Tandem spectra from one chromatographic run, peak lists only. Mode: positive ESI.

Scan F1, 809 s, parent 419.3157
57.0693 ... 45% | 71.0858 ... 40% | 72.0513 ... 5% |
86.1035 ... 7% | 121.0269 ... 4% | 149.0238 ... 100% |
150.0267 ... 8% | 205.0962 ... 3% | 279.1096 ... 5%

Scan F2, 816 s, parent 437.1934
57.0702 ... 96% | 58.0728 ... 56% | 72.0506 ... 28% |
85.1003 ... 19% | 162.0612 ... 16% | 180.1723 ... 55% |
187.0341 ... 25% | 304.1291 ... 14% | 366.3685 ... 68% |
437.1969 ... 100%

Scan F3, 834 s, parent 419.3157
57.0697 ... 70% | 58.0731 ... 6% | 71.0860 ... 84% |
72.0891 ... 12% | 85.1016 ... 53% | 121.0325 ... 6% |
130.0938 ... 4% | 135.1150 ... 3% | 149.0239 ... 100% |
150.0264 ... 7% | 262.0827 ... 3% | 263.0841 ... 11% |
273.1443 ... 10% | 283.2579 ... 6%

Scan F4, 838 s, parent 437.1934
57.0688 ... 70% | 89.0587 ... 39% | 109.0111 ... 24% |
114.0907 ... 29% | 163.1125 ... 39% | 201.1000 ... 60% |
227.1999 ... 38% | 233.0091 ... 33% | 247.8188 ... 40% |
254.2438 ... 21% | 260.0618 ... 29% | 380.1586 ... 33% |
381.1756 ... 17% | 437.1993 ... 100%

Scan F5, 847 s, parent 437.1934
89.0592 ... 34% | 120.0799 ... 100% | 185.0434 ... 15% |
192.0961 ... 29% | 212.2443 ... 27% | 244.1786 ... 27% |
288.1101 ... 25% | 303.1172 ... 74% | 361.9794 ... 9% |
363.9721 ... 5% | 437.1970 ... 25%

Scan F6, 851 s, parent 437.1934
59.0596 ... 29% | 83.0835 ... 74% | 100.0879 ... 69% |
123.1146 ... 24% | 152.0911 ... 100% | 152.1278 ... 6% |
185.0395 ... 94% | 213.1268 ... 37% | 242.2464 ... 30% |
250.1328 ... 7% | 284.1365 ... 53% | 313.1694 ... 39% |
399.1795 ... 25% | 437.1955 ... 57%

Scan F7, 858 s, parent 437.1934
60.0449 ... 100% | 82.0728 ... 52% | 140.0925 ... 97% |
199.0994 ... 73% | 263.1396 ... 92% | 276.0345 ... 53% |
278.2451 ... 40% | 281.8655 ... 68% | 289.1077 ... 32% |
299.1938 ... 45% | 356.1852 ... 61% | 361.9738 ... 54% |
404.3377 ... 82% | 437.1884 ... 55%

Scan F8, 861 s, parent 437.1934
111.0419 ... 54% | 119.0838 ... 40% | 214.2155 ... 9% |
230.2432 ... 10% | 243.0941 ... 32% | 252.1535 ... 29% |
284.0078 ... 37% | 292.1477 ... 75% | 292.1819 ... 2% |
296.8630 ... 56% | 313.1935 ... 20% | 355.1470 ... 100% |
437.1961 ... 66%

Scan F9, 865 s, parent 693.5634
57.0686 ... 4% | 87.0438 ... 6% | 95.0838 ... 10% |
111.0925 ... 8% | 113.0572 ... 6% | 133.0876 ... 10% |
184.0722 ... 7% | 214.1659 ... 11% | 239.1429 ... 7% |
311.2892 ... 16% | 423.1711 ... 8% | 468.8330 ... 4% |
647.4542 ... 7% | 693.5638 ... 100%

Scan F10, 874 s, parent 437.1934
60.0553 ... 35% | 123.1181 ... 22% | 139.1100 ... 55% |
147.0239 ... 37% | 185.0765 ... 13% | 209.0364 ... 60% |
236.9773 ... 18% | 250.1726 ... 61% | 259.7478 ... 22% |
260.1634 ... 30% | 295.7387 ... 28% | 303.1254 ... 17% |
305.0796 ... 17% | 437.1899 ... 100%

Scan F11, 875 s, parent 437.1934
51.9406 ... 19% | 121.0845 ... 56% | 158.8664 ... 28% |
185.8674 ... 17% | 186.9019 ... 19% | 196.7913 ... 22% |
199.0694 ... 32% | 220.8092 ... 17% | 243.8483 ... 20% |
275.8100 ... 15% | 301.8019 ... 33% | 330.7820 ... 30% |
352.1435 ... 21% | 437.1884 ... 100%

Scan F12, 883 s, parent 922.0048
222.0803 ... 10% | 229.9203 ... 8% | 272.8434 ... 11% |
311.2493 ... 10% | 550.3414 ... 21% | 704.6559 ... 8% |
710.3743 ... 9% | 774.6205 ... 5% | 841.0377 ... 8% |
877.3961 ... 6% | 878.2435 ... 5% | 914.8781 ... 12% |
917.0781 ... 13% | 922.0081 ... 100%

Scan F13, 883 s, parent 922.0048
73.0655 ... 24% | 133.0836 ... 54% | 134.0898 ... 23% |
149.0618 ... 32% | 184.0720 ... 38% | 221.0847 ... 45% |
263.0119 ... 16% | 291.2689 ... 49% | 358.8659 ... 13% |
402.3244 ... 53% | 432.1950 ... 14% | 633.5006 ... 12% |
657.9502 ... 23% | 922.0122 ... 100%

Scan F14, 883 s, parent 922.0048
159.1030 ... 62% | 184.0663 ... 32% | 230.0074 ... 26% |
473.2878 ... 26% | 474.9226 ... 52% | 483.0589 ... 26% |
486.1642 ... 23% | 545.9613 ... 15% | 566.9376 ... 29% |
677.9897 ... 28% | 789.9847 ... 55% | 790.1924 ... 37% |
795.5743 ... 40% | 922.0060 ... 100%

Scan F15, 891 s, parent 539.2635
80.9490 ... 5% | 87.0437 ... 20% | 89.0588 ... 7% |
103.0126 ... 19% | 133.0829 ... 12% | 278.7750 ... 39% |
333.0944 ... 18% | 351.2115 ... 12% | 369.7564 ... 12% |
413.6927 ... 7% | 539.2650 ... 100%

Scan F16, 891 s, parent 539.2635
55.9328 ... 49% | 58.0427 ... 100% | 58.0683 ... 4% |
89.0592 ... 64% | 126.0746 ... 29% | 145.0206 ... 41% |
180.8650 ... 29% | 191.8280 ... 32% | 204.0051 ... 42% |
230.8179 ... 9% | 231.1120 ... 24% | 253.8173 ... 12% |
289.7930 ... 16% | 338.1541 ... 34%

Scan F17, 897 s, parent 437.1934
89.0615 ... 6% | 119.0852 ... 16% | 133.0845 ... 21% |
177.1089 ... 9% | 261.7957 ... 8% | 285.1272 ... 6% |
290.0988 ... 6% | 338.1331 ... 12% | 350.8571 ... 4% |
352.7392 ... 5% | 393.7131 ... 6% | 394.7209 ... 7% |
421.2794 ... 8% | 437.1897 ... 100%

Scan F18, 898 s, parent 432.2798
72.0914 ... 17% | 84.9556 ... 24% | 89.0594 ... 100% |
107.0861 ... 30% | 111.0418 ... 36% | 135.0781 ... 67% |
136.9510 ... 24% | 184.0741 ... 34% | 206.0047 ... 35% |
238.8626 ... 51% | 252.1142 ... 33% | 284.1745 ... 36% |
300.7261 ... 19% | 323.1729 ... 51%

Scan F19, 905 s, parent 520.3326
90.9777 ... 19% | 133.0872 ... 100% | 155.0101 ... 60% |
157.1315 ... 26% | 177.1097 ... 36% | 184.0719 ... 77% |
221.1343 ... 27% | 254.1626 ... 38% | 316.9312 ... 54% |
380.7653 ... 47% | 413.6940 ... 32% | 440.6941 ... 32% |
446.7512 ... 20% | 504.3140 ... 23%

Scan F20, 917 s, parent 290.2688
56.0498 ... 82% | 172.8621 ... 90% | 202.8687 ... 34% |
204.8323 ... 35% | 207.1671 ... 79% | 217.8385 ... 30% |
218.8629 ... 38% | 234.1616 ... 34% | 242.2493 ... 100% |
243.2500 ... 85% | 246.8081 ... 31% | 246.8785 ... 70% |
266.1376 ... 31% | 290.2704 ... 77%

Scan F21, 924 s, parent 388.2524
52.9394 ... 45% | 89.0594 ... 48% | 110.9024 ... 40% |
143.0804 ... 68% | 143.8584 ... 87% | 154.8937 ... 71% |
160.0896 ... 42% | 168.8661 ... 100% | 183.0762 ... 61% |
246.1155 ... 80% | 263.8017 ... 48% | 271.7623 ... 47% |
275.7470 ... 51% | 306.1568 ... 73%

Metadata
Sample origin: Tunicata
Acquired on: 6545 Q-TOF LC/MS
Preparation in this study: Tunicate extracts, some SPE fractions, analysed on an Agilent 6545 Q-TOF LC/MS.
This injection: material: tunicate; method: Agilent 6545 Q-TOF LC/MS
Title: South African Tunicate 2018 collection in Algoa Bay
